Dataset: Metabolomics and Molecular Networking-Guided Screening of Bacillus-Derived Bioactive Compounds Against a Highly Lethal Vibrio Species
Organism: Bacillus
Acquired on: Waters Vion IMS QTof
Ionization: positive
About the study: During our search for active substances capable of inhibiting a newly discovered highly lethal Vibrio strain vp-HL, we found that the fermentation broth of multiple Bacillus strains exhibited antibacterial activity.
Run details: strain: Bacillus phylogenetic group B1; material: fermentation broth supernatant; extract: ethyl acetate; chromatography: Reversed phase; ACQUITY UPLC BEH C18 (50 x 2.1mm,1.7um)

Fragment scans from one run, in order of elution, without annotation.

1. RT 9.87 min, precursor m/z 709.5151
685.436;1000 495.266;872 551.328;379 607.390;206 663.453;137 301.211;114 647.420;95 437.186;68 579.432;32 369.199;30 691.511;20 659.287;17 705.524;14 660.572;11 438.191;10

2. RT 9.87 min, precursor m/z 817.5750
647.420;1000 406.328;220 621.428;104 141.114;89 573.161;85 429.296;63 355.070;59 801.695;58 547.162;49 112.088;47 761.540;46 728.366;46 615.570;42 714.500;36 647.338;32 476.198;29 757.393;29 519.257;28

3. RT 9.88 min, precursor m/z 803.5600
647.420;1000 437.186;708 406.328;220 663.436;120 621.428;104 141.114;89 573.161;85 660.376;71 355.070;59 801.695;58 112.088;47 761.540;46 728.366;46 775.571;44 615.570;42 761.578;39 787.672;36 714.500;36

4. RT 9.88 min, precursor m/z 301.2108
295.195;1000

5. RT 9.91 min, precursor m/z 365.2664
295.195;1000 282.279;909 309.327;865

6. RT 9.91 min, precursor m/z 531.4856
437.186;1000 369.199;494 411.189;298 471.340;243 485.358;235 401.263;136 388.251;130 233.154;123 253.265;114 327.077;94 463.113;86 486.364;86 423.263;80 449.147;72 362.186;70 393.244;64 418.250;57 477.327;57

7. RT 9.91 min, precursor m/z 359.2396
226.952;1000

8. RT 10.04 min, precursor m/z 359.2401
158.965;1000 184.889;851

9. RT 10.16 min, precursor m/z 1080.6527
1058.672;1000 1036.690;439 685.446;218 1080.653;205 1018.679;96 1044.655;62 937.620;29 455.287;27 667.437;27 709.510;22 596.426;19 905.597;18 1074.635;18 1008.696;17 923.608;15 483.344;15 1074.640;13 877.602;12

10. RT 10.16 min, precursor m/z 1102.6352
1058.672;1000 1102.635;152 1074.635;18

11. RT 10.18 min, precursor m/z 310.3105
200.953;1000

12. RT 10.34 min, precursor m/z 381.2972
307.249;1000 161.030;927

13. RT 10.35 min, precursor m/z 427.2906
323.226;1000 307.249;25 161.030;23 327.220;19 226.952;15 279.216;11

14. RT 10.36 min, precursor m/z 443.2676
323.226;1000 307.249;25 161.030;23 327.220;19 226.952;15 279.216;11
